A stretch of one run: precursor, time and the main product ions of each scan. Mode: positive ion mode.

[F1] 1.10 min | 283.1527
    84.9287 (28)
    95.0314 (31)
    101.0293 (35)
    110.0448 (44)
    121.0486 (41)
    121.0758 (29)
    123.0310 (27)
    126.9797 (32)
    134.0381 (36)
    134.0664 (31)
    135.0660 (34)
    136.0227 (27)
    138.9795 (30)
    141.9368 (31)
    162.0759 (36)
    169.9700 (32)
    173.0341 (30)
    180.0832 (64)
    183.0346 (35)
    183.0926 (64)
    189.0530 (29)
    197.0683 (33)
    207.0307 (30)
    210.9494 (32)
    211.0570 (50)
    212.1313 (34)
    220.9941 (29)
    222.0993 (28)
    224.0721 (36)
    238.0045 (38)
    239.0805 (58)
    239.1021 (35)
    240.1004 (39)
    252.1284 (36)
    263.3098 (31)
    283.1525 (1000)

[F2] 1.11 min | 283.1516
    83.0312 (48)
    101.0129 (29)
    101.0298 (26)
    106.0240 (33)
    110.0403 (48)
    132.9676 (32)
    136.0469 (26)
    137.0251 (37)
    140.0771 (42)
    161.0520 (43)
    175.1199 (27)
    178.0656 (26)
    179.0177 (30)
    183.0946 (52)
    184.0890 (26)
    196.0235 (27)
    204.0935 (30)
    209.0607 (30)
    209.8801 (27)
    210.0938 (37)
    216.0032 (28)
    219.1337 (28)
    222.1005 (56)
    234.0149 (32)
    235.0871 (38)
    237.0299 (33)
    240.1206 (29)
    246.9911 (27)
    259.0510 (35)
    264.0182 (37)
    264.1476 (41)
    267.0363 (29)
    267.1214 (52)
    281.1484 (40)
    281.1813 (46)
    283.1526 (1000)

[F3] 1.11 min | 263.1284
    81.0039 (118)
    86.0655 (1000)
    105.0415 (68)
    126.9767 (59)
    129.0854 (93)
    133.0653 (72)
    137.0108 (54)
    144.0578 (52)
    150.0361 (249)
    152.9296 (68)
    157.0513 (52)
    160.0561 (91)
    160.8787 (61)
    160.9666 (63)
    162.0428 (82)
    165.0371 (52)
    165.0831 (75)
    170.0390 (52)
    174.0601 (54)
    174.9957 (84)
    176.9922 (72)
    177.9927 (86)
    189.0538 (131)
    204.0456 (63)
    211.0333 (75)
    216.9704 (56)
    219.0407 (52)
    220.9264 (79)
    226.0981 (61)
    228.0448 (70)
    230.1409 (70)
    231.0255 (77)
    242.0254 (104)
    244.0731 (59)
    249.9972 (88)
    263.1313 (446)

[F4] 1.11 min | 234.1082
    82.0358 (82)
    86.0657 (69)
    107.0209 (120)
    125.0187 (84)
    132.9713 (67)
    133.0372 (73)
    144.0372 (86)
    146.0457 (79)
    147.0635 (84)
    147.0815 (90)
    148.0300 (79)
    148.9322 (73)
    149.0378 (67)
    150.0450 (54)
    151.0707 (94)
    152.8910 (75)
    153.9937 (73)
    157.0613 (71)
    162.0450 (94)
    164.0889 (294)
    170.0098 (71)
    175.0684 (142)
    176.0239 (73)
    185.0422 (73)
    190.0160 (69)
    192.0041 (144)
    198.0880 (88)
    200.0621 (195)
    201.0524 (152)
    205.7599 (97)
    206.1158 (62)
    210.9348 (86)
    214.8946 (129)
    216.0498 (107)
    218.0750 (577)
    234.1097 (1000)

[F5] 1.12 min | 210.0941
    90.0231 (116)
    94.0356 (119)
    109.0341 (90)
    111.0638 (113)
    119.0559 (217)
    120.0556 (107)
    126.9802 (145)
    127.0146 (145)
    129.0756 (110)
    130.9767 (125)
    137.0155 (90)
    137.0621 (122)
    138.9995 (136)
    147.9564 (93)
    148.9995 (104)
    149.0828 (93)
    150.0368 (107)
    163.0018 (99)
    163.0781 (104)
    164.0876 (96)
    165.0003 (122)
    165.0796 (136)
    167.0056 (96)
    167.1080 (96)
    168.0150 (101)
    168.0783 (107)
    173.0062 (113)
    183.9857 (96)
    186.9434 (168)
    186.9964 (110)
    187.0187 (235)
    191.0897 (119)
    194.0994 (93)
    194.1301 (119)
    197.0657 (125)
    210.0966 (1000)

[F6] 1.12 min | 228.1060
    86.0668 (331)
    87.0681 (21)
    97.9621 (24)
    101.0296 (50)
    110.0353 (26)
    111.0155 (39)
    112.0533 (24)
    116.0439 (1000)
    117.0463 (61)
    122.0693 (36)
    128.0445 (21)
    140.0824 (34)
    152.0466 (32)
    164.0830 (24)
    166.0583 (33)
    167.0518 (46)
    168.0868 (63)
    182.0987 (28)
    186.9383 (45)
    187.0273 (25)
    192.0808 (81)
    205.1119 (21)
    209.0777 (24)
    210.0957 (603)
    211.1015 (25)
    228.1087 (135)

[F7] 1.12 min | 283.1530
    83.0266 (62)
    86.0691 (44)
    117.0437 (35)
    128.0832 (40)
    151.0257 (35)
    152.0619 (36)
    163.0133 (34)
    166.0653 (51)
    172.0866 (34)
    172.9486 (36)
    179.0151 (38)
    179.0588 (39)
    182.0868 (56)
    183.0928 (371)
    185.9615 (43)
    192.1284 (47)
    204.0283 (48)
    205.0898 (38)
    209.0553 (41)
    218.1143 (47)
    221.0932 (45)
    222.1167 (35)
    223.1201 (39)
    224.0077 (59)
    241.0791 (39)
    242.9241 (64)
    243.0413 (61)
    248.1593 (34)
    251.1211 (39)
    256.9804 (35)
    257.2284 (39)
    264.1524 (35)
    269.0580 (40)
    276.0685 (48)
    281.1458 (36)
    283.1530 (1000)

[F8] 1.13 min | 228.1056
    86.0657 (495)
    100.0442 (35)
    101.0302 (64)
    116.0446 (938)
    117.0455 (28)
    128.0447 (72)
    129.9301 (21)
    140.0822 (60)
    141.9344 (27)
    145.9227 (24)
    149.0228 (25)
    150.0709 (25)
    152.0488 (76)
    155.0735 (21)
    164.0881 (54)
    167.0641 (30)
    168.0314 (22)
    168.0835 (37)
    180.0553 (23)
    182.0960 (26)
    189.0858 (22)
    191.0552 (26)
    192.0823 (65)
    193.0673 (21)
    193.1049 (29)
    202.1122 (25)
    210.0952 (1000)
    211.1005 (125)
    216.0584 (22)
    217.0193 (29)
    228.1072 (311)

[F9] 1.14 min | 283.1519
    84.9266 (36)
    97.0709 (27)
    98.0680 (27)
    99.0917 (29)
    120.9557 (30)
    125.1058 (29)
    127.0612 (27)
    130.9742 (28)
    135.0752 (36)
    136.0372 (27)
    142.9171 (38)
    159.0984 (27)
    162.0639 (33)
    164.0299 (31)
    168.0465 (35)
    171.0468 (32)
    176.0881 (27)
    177.0788 (30)
    183.0932 (154)
    184.0059 (27)
    184.1056 (33)
    195.0783 (35)
    197.1164 (29)
    212.0981 (27)
    217.9403 (26)
    223.0859 (27)
    223.1256 (26)
    225.0278 (30)
    229.1367 (27)
    234.9610 (29)
    238.0893 (29)
    243.0304 (47)
    265.1343 (37)
    269.1383 (27)
    281.1220 (32)
    283.1514 (1000)

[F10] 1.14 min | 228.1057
    83.0172 (45)
    86.0658 (770)
    100.9958 (27)
    101.0336 (23)
    112.0544 (22)
    116.0438 (1000)
    119.9927 (21)
    127.0320 (22)
    128.0432 (68)
    137.0385 (24)
    138.0692 (70)
    140.0803 (40)
    141.9315 (31)
    147.0888 (64)
    148.0529 (32)
    153.0486 (24)
    154.0677 (26)
    165.0428 (23)
    166.0209 (26)
    166.0623 (38)
    168.0807 (92)
    174.0936 (23)
    182.1002 (32)
    184.0598 (25)
    186.1160 (22)
    186.9421 (58)
    192.0836 (167)
    198.0727 (33)
    201.1400 (29)
    208.0277 (23)
    208.0726 (22)
    210.0952 (977)
    211.0994 (114)
    212.0676 (24)
    212.1060 (36)
    228.1058 (286)

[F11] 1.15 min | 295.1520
    86.0651 (1000)
    114.0402 (122)
    119.0244 (55)
    120.0524 (64)
    121.0365 (55)
    121.0506 (80)
    122.0333 (51)
    125.0044 (66)
    136.0457 (112)
    136.0657 (54)
    137.0028 (54)
    139.0517 (70)
    154.1080 (74)
    167.0610 (58)
    169.0481 (69)
    171.0496 (54)
    177.0885 (90)
    181.0764 (95)
    182.0610 (74)
    182.1095 (223)
    193.0128 (60)
    194.0046 (111)
    205.0901 (63)
    209.0298 (58)
    222.9972 (51)
    231.0959 (83)
    233.0626 (99)
    249.1431 (85)
    252.9541 (61)
    261.0672 (60)
    266.0619 (52)
    277.1030 (133)
    278.1053 (82)
    293.1107 (82)
    293.1431 (98)
    295.1537 (386)

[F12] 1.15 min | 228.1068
    86.0660 (283)
    96.0470 (20)
    99.0168 (20)
    100.0483 (33)
    101.0281 (38)
    110.0330 (42)
    111.0158 (38)
    116.0440 (1000)
    116.9629 (21)
    117.0531 (66)
    124.0838 (20)
    126.0075 (21)
    128.0456 (99)
    129.0813 (22)
    130.9764 (21)
    138.0664 (62)
    140.0826 (63)
    141.0873 (21)
    149.0734 (25)
    153.1138 (21)
    154.0939 (21)
    158.0717 (21)
    166.0635 (55)
    167.0674 (25)
    168.0810 (116)
    175.0597 (21)
    182.0941 (29)
    186.9378 (54)
    192.0842 (39)
    198.0233 (28)
    200.0139 (25)
    201.0422 (27)
    210.0950 (929)
    211.1000 (95)
    218.0427 (24)
    228.1082 (278)

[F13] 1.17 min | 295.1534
    81.0024 (49)
    84.0130 (47)
    86.0656 (1000)
    87.0251 (56)
    87.0692 (124)
    101.0299 (48)
    114.0402 (76)
    120.0536 (157)
    136.0540 (125)
    139.0482 (51)
    150.0008 (50)
    152.0938 (49)
    163.0206 (66)
    166.0683 (94)
    167.0661 (69)
    177.0822 (126)
    182.1102 (158)
    190.0622 (64)
    195.0976 (69)
    206.0690 (50)
    207.0994 (46)
    213.0626 (46)
    217.0829 (67)
    221.1165 (49)
    231.0955 (142)
    239.0297 (47)
    246.0970 (49)
    248.0805 (53)
    262.0424 (64)
    266.0489 (46)
    271.0872 (55)
    275.0803 (61)
    276.0810 (55)
    276.1604 (53)
    277.1070 (130)
    295.1536 (808)

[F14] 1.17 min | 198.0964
    79.0210 (61)
    82.0312 (40)
    84.0493 (140)
    89.0030 (50)
    91.0245 (38)
    98.0312 (54)
    107.0229 (59)
    112.0581 (46)
    113.0304 (50)
    118.0382 (25)
    120.0201 (52)
    124.0612 (35)
    125.0427 (46)
    133.0269 (54)
    134.0713 (71)
    136.0007 (47)
    137.0345 (36)
    140.0193 (42)
    140.9960 (40)
    141.0313 (43)
    145.0429 (42)
    152.0970 (148)
    153.0780 (95)
    153.1110 (42)
    156.9380 (50)
    158.9393 (56)
    161.0859 (38)
    175.0956 (141)
    179.0164 (36)
    180.0893 (402)
    181.0283 (36)
    181.0959 (40)
    196.1153 (22)
    198.1004 (1000)

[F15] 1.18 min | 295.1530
    83.0171 (44)
    86.0655 (1000)
    87.0698 (53)
    101.0321 (72)
    112.0236 (34)
    114.0368 (33)
    120.0540 (104)
    123.0145 (33)
    136.0508 (83)
    147.0894 (70)
    149.0824 (59)
    151.0180 (35)
    153.0587 (33)
    162.0693 (50)
    165.0305 (128)
    177.0598 (33)
    179.0655 (53)
    182.0603 (143)
    182.1103 (60)
    206.0765 (35)
    213.0374 (45)
    214.9070 (63)
    250.0462 (40)
    250.0893 (39)
    251.0104 (36)
    258.9626 (74)
    270.1030 (41)
    272.0435 (69)
    277.1053 (171)
    278.0695 (63)
    279.1234 (68)
    280.7437 (48)
    288.1255 (35)
    293.1064 (54)
    293.1404 (91)
    295.1517 (835)

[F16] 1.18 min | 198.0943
    84.0479 (61)
    86.9522 (57)
    98.0321 (76)
    109.0736 (55)
    111.0539 (50)
    118.0591 (52)
    123.0452 (54)
    134.9675 (67)
    136.0558 (54)
    137.0504 (82)
    137.0693 (59)
    138.9273 (52)
    139.9739 (29)
    140.0418 (42)
    148.1215 (37)
    152.0957 (29)
    156.9422 (42)
    161.9639 (61)
    163.0557 (52)
    167.0772 (27)
    170.0943 (54)
    174.9504 (173)
    177.0641 (55)
    179.0083 (42)
    179.0726 (61)
    180.0565 (55)
    180.0923 (87)
    180.9342 (103)
    181.0298 (82)
    181.1021 (42)
    181.9638 (39)
    191.1010 (52)
    193.0448 (49)
    196.1623 (34)
    198.0976 (1000)

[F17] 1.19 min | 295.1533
    86.0657 (459)
    91.0240 (54)
    136.0491 (43)
    138.0576 (41)
    149.0841 (74)
    163.9090 (35)
    165.0303 (62)
    167.0635 (70)
    177.0818 (102)
    178.0808 (54)
    178.1025 (36)
    182.0627 (45)
    182.1099 (110)
    191.0932 (33)
    212.9978 (38)
    220.1333 (31)
    230.0278 (31)
    233.9739 (44)
    241.1066 (37)
    242.0645 (45)
    246.0351 (42)
    249.8039 (38)
    250.8557 (56)
    260.0358 (46)
    263.1059 (35)
    264.0472 (43)
    271.0889 (46)
    277.1062 (73)
    278.0822 (31)
    278.1124 (75)
    279.1233 (51)
    280.0949 (64)
    289.1498 (40)
    293.1466 (38)
    293.1694 (54)
    295.1522 (1000)

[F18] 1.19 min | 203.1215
    86.0632 (257)
    112.9631 (125)
    120.0594 (122)
    124.9387 (100)
    128.0356 (96)
    130.0584 (51)
    132.0775 (1000)
    133.0828 (235)
    139.9451 (151)
    156.9911 (103)
    157.1116 (418)
    163.0168 (77)
    167.0207 (109)
    168.0082 (145)
    168.0565 (141)
    170.9747 (68)
    171.0426 (228)
    176.9615 (100)
    178.0288 (103)
    178.9518 (77)
    180.0134 (55)
    181.0547 (151)
    182.0109 (109)
    184.0890 (116)
    185.0517 (154)
    187.0794 (125)
    189.0918 (135)
    192.0365 (148)
    200.0356 (80)
    203.1219 (431)

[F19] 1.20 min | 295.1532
    83.0174 (44)
    86.0653 (718)
    87.0682 (121)
    116.0446 (95)
    136.0421 (46)
    137.0542 (48)
    147.0553 (48)
    149.0822 (83)
    165.0323 (83)
    166.0707 (52)
    176.9806 (55)
    177.0846 (87)
    178.0836 (66)
    182.0607 (53)
    182.1096 (101)
    192.8796 (48)
    195.0928 (146)
    197.0592 (55)
    197.0973 (54)
    199.0900 (51)
    207.0323 (51)
    207.0991 (59)
    208.0495 (94)
    214.8917 (81)
    215.0393 (56)
    221.1130 (49)
    233.1488 (57)
    233.9673 (43)
    234.8853 (46)
    249.1450 (68)
    258.0970 (68)
    277.1175 (133)
    279.1241 (63)
    293.1346 (55)
    293.1682 (44)
    295.1549 (1000)

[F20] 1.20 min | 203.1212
    84.0505 (135)
    86.0672 (243)
    95.0205 (75)
    106.9722 (69)
    111.9942 (60)
    116.9458 (58)
    117.0382 (86)
    118.0406 (60)
    120.0346 (51)
    120.9882 (73)
    123.9259 (82)
    126.9409 (57)
    129.0292 (62)
    130.0356 (60)
    132.0544 (68)
    132.0766 (1000)
    133.0825 (60)
    146.9374 (64)
    157.1122 (328)
    158.1134 (80)
    160.9202 (82)
    161.8881 (66)
    167.0879 (53)
    168.0799 (57)
    170.0229 (68)
    172.0288 (60)
    176.9885 (58)
    180.0146 (80)
    185.0537 (71)
    185.0997 (124)
    186.0258 (82)
    188.0532 (201)
    189.0929 (91)
    193.0012 (71)
    193.8856 (66)
    203.1219 (518)

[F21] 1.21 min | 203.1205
    86.0670 (432)
    122.0422 (47)
    129.0787 (30)
    130.9443 (61)
    132.0775 (1000)
    133.0390 (39)
    133.0795 (46)
    134.0182 (69)
    140.1148 (39)
    141.9996 (73)
    145.9887 (37)
    146.0350 (39)
    147.0830 (41)
    149.0478 (50)
    154.0996 (45)
    155.0717 (58)
    156.0228 (46)
    156.0709 (64)
    157.1103 (261)
    158.1126 (62)
    159.0323 (49)
    160.9435 (70)
    166.9800 (53)
    168.0808 (31)
    176.9683 (41)
    180.9686 (50)
    181.0302 (46)
    183.0314 (43)
    185.9093 (45)
    186.0601 (49)
    186.9301 (47)
    188.0541 (62)
    191.0660 (70)
    191.9249 (32)
    199.0644 (69)
    203.1217 (624)

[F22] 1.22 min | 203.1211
    86.0655 (234)
    87.0681 (27)
    97.9628 (28)
    98.9716 (24)
    108.9363 (27)
    114.0638 (26)
    117.0263 (24)
    121.0584 (31)
    123.0550 (37)
    132.0771 (1000)
    133.0826 (108)
    134.0081 (33)
    138.0679 (38)
    140.1285 (26)
    141.0655 (25)
    144.0144 (27)
    145.0396 (31)
    157.1104 (243)
    157.9689 (39)
    160.0463 (44)
    160.9932 (48)
    161.0280 (43)
    170.0761 (29)
    170.9869 (29)
    172.0338 (40)
    178.9713 (23)
    182.0344 (37)
    185.0052 (41)
    185.1075 (101)
    188.0181 (45)
    191.0486 (29)
    203.1202 (650)

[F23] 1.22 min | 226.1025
    83.0180 (804)
    96.9297 (212)
    97.9367 (153)
    101.0309 (561)
    110.0461 (185)
    111.9561 (227)
    121.0732 (196)
    123.0560 (206)
    126.0286 (460)
    129.0818 (238)
    130.9772 (148)
    138.0760 (238)
    140.0585 (296)
    151.0677 (280)
    152.0667 (153)
    165.0324 (164)
    167.0449 (238)
    176.0552 (164)
    180.0947 (212)
    182.0629 (164)
    183.0591 (185)
    184.9417 (127)
    190.0764 (312)
    190.9482 (132)
    198.0863 (191)
    201.9964 (175)
    203.0033 (153)
    203.0189 (180)
    203.9492 (153)
    204.0046 (143)
    205.1103 (259)
    206.9486 (206)
    208.0430 (333)
    208.0897 (1000)
    209.0926 (233)
    210.0276 (175)

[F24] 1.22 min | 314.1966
    84.0125 (105)
    85.0680 (100)
    95.0296 (79)
    95.0569 (75)
    110.0414 (141)
    111.0198 (92)
    112.0596 (75)
    112.0855 (73)
    116.0421 (83)
    123.0628 (100)
    123.0933 (94)
    129.0793 (115)
    135.0275 (73)
    140.0464 (73)
    156.0539 (126)
    156.8752 (79)
    163.0565 (107)
    185.0654 (83)
    197.0880 (162)
    198.0343 (103)
    199.1307 (90)
    229.1429 (222)
    235.0178 (79)
    237.7500 (85)
    243.0618 (81)
    249.1082 (85)
    254.0872 (150)
    268.0949 (103)
    268.1899 (120)
    269.1392 (96)
    278.1509 (77)
    280.1300 (88)
    286.0762 (126)
    297.0068 (83)
    312.0983 (150)
    314.1967 (1000)

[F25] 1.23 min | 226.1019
    86.0635 (172)
    93.0022 (97)
    100.9946 (172)
    112.9494 (100)
    114.0645 (108)
    114.9557 (100)
    116.0424 (108)
    121.0715 (108)
    126.0310 (422)
    127.0192 (144)
    130.0604 (108)
    136.0471 (192)
    139.0497 (130)
    140.0604 (247)
    143.9104 (103)
    145.9051 (114)
    159.0609 (103)
    161.0780 (111)
    161.9491 (114)
    163.9227 (117)
    164.0480 (100)
    174.0254 (100)
    179.8673 (133)
    181.9270 (97)
    182.0325 (125)
    189.0203 (111)
    190.0777 (222)
    191.0341 (114)
    197.0748 (139)
    203.0857 (139)
    205.0041 (156)
    208.0441 (164)
    208.0931 (1000)
    209.0915 (342)
    210.0965 (222)
    215.0995 (108)

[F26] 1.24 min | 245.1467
    84.0484 (102)
    84.9272 (50)
    86.0659 (57)
    95.0204 (64)
    101.0290 (88)
    114.0400 (1000)
    115.0376 (47)
    120.0534 (63)
    148.0546 (63)
    151.0519 (57)
    162.0158 (61)
    167.0681 (86)
    167.8965 (97)
    173.1076 (58)
    180.0802 (94)
    182.1046 (60)
    184.9434 (52)
    185.0410 (50)
    188.0252 (61)
    188.0515 (55)
    198.0961 (113)
    204.1027 (53)
    205.0177 (90)
    207.0523 (79)
    209.0950 (57)
    210.0691 (66)
    216.0447 (52)
    223.0070 (77)
    224.0156 (57)
    226.0917 (181)
    228.0513 (68)
    229.1086 (55)
    232.0229 (82)
    234.0753 (69)
    243.0593 (58)
    245.1471 (817)

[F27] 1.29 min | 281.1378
    84.0490 (87)
    94.0351 (103)
    110.0339 (80)
    122.0333 (85)
    129.0737 (82)
    144.0534 (120)
    152.0723 (85)
    160.0631 (113)
    164.0754 (148)
    165.0364 (150)
    169.0145 (101)
    175.0974 (113)
    182.0618 (622)
    183.0932 (82)
    184.0068 (89)
    193.9585 (92)
    220.0876 (129)
    233.0442 (103)
    234.0574 (143)
    235.1248 (117)
    236.8498 (87)
    237.1067 (99)
    239.9512 (94)
    240.0054 (85)
    245.8799 (92)
    246.1082 (82)
    249.0743 (92)
    250.1629 (127)
    253.1165 (89)
    262.0516 (85)
    263.0869 (82)
    263.2271 (115)
    265.1130 (108)
    266.1294 (85)
    266.8055 (171)
    281.1355 (1000)

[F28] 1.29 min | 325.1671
    111.0522 (112)
    113.0440 (121)
    121.0025 (127)
    123.0672 (109)
    125.0439 (112)
    136.0512 (115)
    138.0291 (109)
    138.9773 (118)
    151.0499 (104)
    158.0704 (112)
    162.0341 (104)
    166.0637 (115)
    170.0979 (104)
    180.0533 (133)
    183.1264 (130)
    201.0306 (213)
    204.0477 (121)
    206.0681 (112)
    211.1209 (133)
    213.0711 (121)
    225.1061 (135)
    236.9766 (107)
    260.1104 (184)
    260.9846 (109)
    262.1075 (124)
    270.0941 (112)
    272.9326 (115)
    277.0825 (107)
    279.0942 (161)
    282.1653 (107)
    314.0808 (121)
    315.1718 (112)
    318.1326 (115)
    322.3834 (124)
    323.1439 (352)
    325.1658 (1000)

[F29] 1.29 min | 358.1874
    110.0417 (125)
    129.0826 (131)
    132.0767 (1000)
    133.0800 (138)
    140.0593 (148)
    150.0328 (115)
    150.1064 (164)
    158.0516 (131)
    159.0514 (141)
    162.9635 (131)
    180.0820 (118)
    181.0771 (272)
    182.0291 (138)
    196.0264 (121)
    209.0745 (351)
    214.9441 (115)
    227.0499 (131)
    228.0820 (128)
    242.0268 (157)
    249.1273 (144)
    268.1042 (131)
    271.0959 (128)
    276.0921 (118)
    288.9047 (338)
    292.1235 (134)
    294.1695 (121)
    313.1312 (128)
    328.0918 (115)
    338.0836 (128)
    340.1489 (151)
    340.1878 (377)
    341.1746 (131)
    342.1503 (128)
    356.1508 (134)
    356.1846 (118)
    358.1855 (472)

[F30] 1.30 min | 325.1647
    84.0489 (80)
    87.0004 (74)
    96.0152 (78)
    100.9030 (91)
    110.0311 (87)
    110.0475 (97)
    120.0538 (135)
    125.0450 (122)
    136.0528 (89)
    139.1062 (72)
    152.0855 (95)
    164.0518 (76)
    182.0646 (80)
    183.0430 (78)
    194.1270 (76)
    199.0763 (76)
    202.0967 (76)
    204.1047 (74)
    206.0493 (72)
    209.1193 (70)
    225.1059 (583)
    226.1121 (162)
    243.1011 (95)
    248.0748 (74)
    258.0833 (120)
    272.1665 (95)
    297.0184 (103)
    297.9678 (84)
    302.0941 (118)
    303.0370 (76)
    304.9164 (84)
    309.1575 (76)
    310.1808 (91)
    317.6547 (76)
    323.1341 (86)
    325.1631 (1000)

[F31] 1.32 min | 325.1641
    84.0491 (102)
    86.0667 (62)
    116.0437 (100)
    121.0772 (53)
    125.0434 (67)
    143.0118 (72)
    147.0849 (48)
    152.0690 (52)
    161.0228 (62)
    169.0297 (52)
    204.1129 (48)
    208.0386 (66)
    208.0819 (59)
    208.1269 (49)
    211.1290 (137)
    213.1054 (118)
    220.0860 (63)
    225.1034 (213)
    237.0246 (63)
    238.0004 (49)
    249.1435 (53)
    254.0127 (76)
    255.0750 (49)
    260.9773 (48)
    266.0013 (66)
    272.9619 (57)
    275.0527 (59)
    288.0748 (52)
    297.0113 (57)
    307.1631 (97)
    308.0335 (50)
    314.1322 (49)
    323.1001 (49)
    323.1594 (80)
    323.1994 (84)
    325.1653 (1000)

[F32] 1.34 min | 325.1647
    81.0364 (75)
    96.0536 (84)
    120.0652 (118)
    121.0492 (90)
    125.0474 (269)
    136.0546 (112)
    148.0554 (77)
    150.0695 (75)
    163.0979 (75)
    168.0265 (75)
    192.9320 (114)
    204.0468 (92)
    204.0837 (95)
    205.0040 (73)
    205.0780 (75)
    207.0918 (75)
    218.0748 (92)
    219.0519 (86)
    224.0750 (123)
    225.1070 (230)
    233.9968 (82)
    235.9500 (73)
    239.0385 (75)
    247.1214 (88)
    256.0702 (97)
    263.1207 (84)
    276.0555 (75)
    283.0819 (127)
    294.9859 (108)
    295.1436 (142)
    299.0621 (88)
    306.1158 (157)
    307.9795 (105)
    323.1091 (84)
    323.1517 (155)
    325.1650 (1000)

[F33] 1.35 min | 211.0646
    84.9303 (61)
    94.0234 (44)
    96.0192 (54)
    97.0172 (47)
    111.0535 (54)
    120.0053 (51)
    120.0511 (55)
    125.9606 (112)
    126.0384 (150)
    129.0729 (46)
    129.9542 (57)
    148.9915 (63)
    150.0178 (46)
    151.0175 (43)
    151.0472 (55)
    152.0555 (61)
    154.0401 (201)
    156.0530 (51)
    158.9445 (61)
    165.0310 (55)
    165.0729 (64)
    168.9347 (123)
    177.9726 (61)
    178.0217 (106)
    180.0283 (64)
    184.0745 (47)
    186.9458 (104)
    186.9989 (56)
    187.0264 (51)
    188.9525 (51)
    189.0558 (64)
    196.0422 (85)
    197.0492 (44)
    201.0180 (63)
    201.9774 (52)
    211.0644 (1000)

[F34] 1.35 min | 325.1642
    84.0468 (58)
    100.0181 (58)
    125.0436 (105)
    126.0482 (62)
    129.0424 (55)
    133.0712 (64)
    136.0526 (123)
    141.0763 (58)
    168.0862 (56)
    175.0998 (66)
    182.1131 (70)
    186.0780 (95)
    213.1057 (106)
    215.0132 (58)
    221.0749 (62)
    225.1068 (293)
    226.1182 (76)
    245.0476 (55)
    246.0656 (59)
    249.1008 (64)
    257.0708 (61)
    261.0098 (55)
    263.0951 (73)
    263.2140 (56)
    278.0908 (55)
    279.0316 (64)
    294.1058 (66)
    299.2357 (86)
    303.0602 (64)
    303.1243 (72)
    305.2039 (66)
    306.1249 (56)
    309.0689 (66)
    315.1083 (55)
    319.0985 (59)
    325.1686 (1000)

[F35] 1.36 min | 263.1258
    84.0505 (73)
    84.9283 (80)
    86.0655 (490)
    87.0109 (67)
    90.0225 (76)
    98.9496 (76)
    110.9502 (73)
    120.0573 (69)
    125.0472 (73)
    130.9777 (112)
    150.0430 (182)
    156.0533 (78)
    157.0130 (106)
    175.0642 (151)
    176.9852 (71)
    180.0230 (71)
    180.0783 (76)
    190.9842 (108)
    195.0252 (84)
    195.0753 (80)
    204.0016 (88)
    212.1063 (76)
    214.0552 (82)
    216.1241 (69)
    217.1183 (153)
    227.7737 (76)
    231.0596 (71)
    233.0692 (157)
    235.9518 (94)
    240.0892 (84)
    242.0270 (76)
    246.0843 (149)
    252.0143 (82)
    253.0785 (78)
    258.0619 (100)
    263.1254 (1000)

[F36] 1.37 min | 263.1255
    83.0189 (240)
    86.0658 (526)
    116.0441 (323)
    120.0556 (240)
    132.0435 (211)
    136.0477 (211)
    147.0896 (301)
    150.0334 (248)
    150.8752 (278)
    163.0202 (286)
    163.1007 (218)
    165.0786 (361)
    166.0547 (301)
    175.0970 (338)
    180.9245 (263)
    184.0899 (240)
    189.0746 (278)
    190.0302 (331)
    193.0754 (293)
    202.7865 (368)
    206.0979 (218)
    209.0122 (316)
    218.0418 (293)
    218.0603 (286)
    219.0714 (218)
    220.0956 (308)
    220.9064 (218)
    221.0001 (391)
    227.0286 (240)
    231.0590 (624)
    234.9877 (218)
    242.0336 (256)
    243.0678 (218)
    244.0964 (316)
    246.0826 (1000)
    247.1292 (361)

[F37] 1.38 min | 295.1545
    86.0651 (1000)
    96.0139 (103)
    101.0448 (121)
    131.0511 (113)
    136.0495 (216)
    137.0001 (131)
    146.0366 (85)
    150.9837 (113)
    151.0539 (162)
    155.0297 (87)
    160.0517 (100)
    165.0270 (213)
    166.0658 (368)
    167.0759 (82)
    169.0768 (111)
    172.9861 (93)
    182.0622 (219)
    198.0375 (95)
    209.0998 (87)
    214.9086 (175)
    224.0032 (98)
    225.1096 (100)
    234.0443 (85)
    235.0193 (90)
    248.1101 (159)
    249.1069 (165)
    252.9562 (121)
    258.0522 (90)
    259.0594 (98)
    261.1153 (105)
    262.1342 (90)
    269.0217 (100)
    270.0253 (93)
    276.1058 (100)
    276.1247 (93)
    295.1519 (460)

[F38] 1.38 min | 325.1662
    86.0629 (67)
    120.0533 (101)
    125.0444 (200)
    136.0510 (61)
    147.0566 (62)
    157.0389 (108)
    169.1266 (79)
    174.1093 (61)
    175.0616 (79)
    179.0651 (64)
    182.0634 (61)
    183.0717 (61)
    189.0703 (71)
    193.0255 (57)
    206.0872 (57)
    210.0393 (59)
    212.1325 (67)
    223.0851 (71)
    223.1159 (84)
    225.1058 (306)
    226.1055 (62)
    229.0738 (79)
    230.1238 (72)
    234.0822 (59)
    244.0868 (69)
    250.1413 (69)
    254.0152 (69)
    254.1545 (66)
    256.0096 (67)
    262.0311 (64)
    268.0848 (82)
    316.0674 (72)
    317.1877 (81)
    323.1455 (165)
    323.2480 (66)
    325.1668 (1000)

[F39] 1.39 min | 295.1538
    86.0658 (1000)
    120.0581 (247)
    126.0285 (73)
    136.0502 (182)
    137.0332 (71)
    145.0363 (71)
    149.0292 (69)
    153.0576 (71)
    158.9570 (71)
    165.0338 (73)
    166.0665 (139)
    172.0564 (80)
    172.0836 (69)
    174.0552 (69)
    180.0940 (73)
    182.0013 (80)
    182.0594 (167)
    183.0696 (71)
    186.0711 (86)
    189.0314 (73)
    219.1847 (131)
    222.0901 (71)
    224.0900 (94)
    224.1240 (82)
    247.1254 (122)
    249.1305 (86)
    251.1257 (98)
    252.1136 (86)
    253.0906 (73)
    258.1334 (76)
    261.0163 (96)
    277.0993 (88)
    277.1364 (88)
    285.1125 (80)
    293.1408 (159)
    295.1518 (222)

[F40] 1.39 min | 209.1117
    84.9278 (143)
    116.0211 (34)
    120.0564 (58)
    125.9255 (55)
    126.0377 (71)
    133.0764 (50)
    144.9999 (84)
    146.0590 (66)
    147.0136 (68)
    147.0661 (55)
    149.0729 (81)
    154.0418 (58)
    156.0951 (63)
    162.0397 (65)
    164.0114 (52)
    164.0676 (63)
    164.9253 (60)
    166.0625 (52)
    166.9358 (65)
    171.9853 (75)
    179.0865 (73)
    184.0994 (57)
    186.9471 (63)
    192.0514 (66)
    193.0270 (44)
    195.0953 (41)
    209.1112 (1000)

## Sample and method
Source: Homo sapiens
MS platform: maXis
Treatment: storage in 100% ethanol
Material: feces on swab
Study: 20200205 FecalKit LCMS Evaluation
Keywords: fecal, swabs
Repository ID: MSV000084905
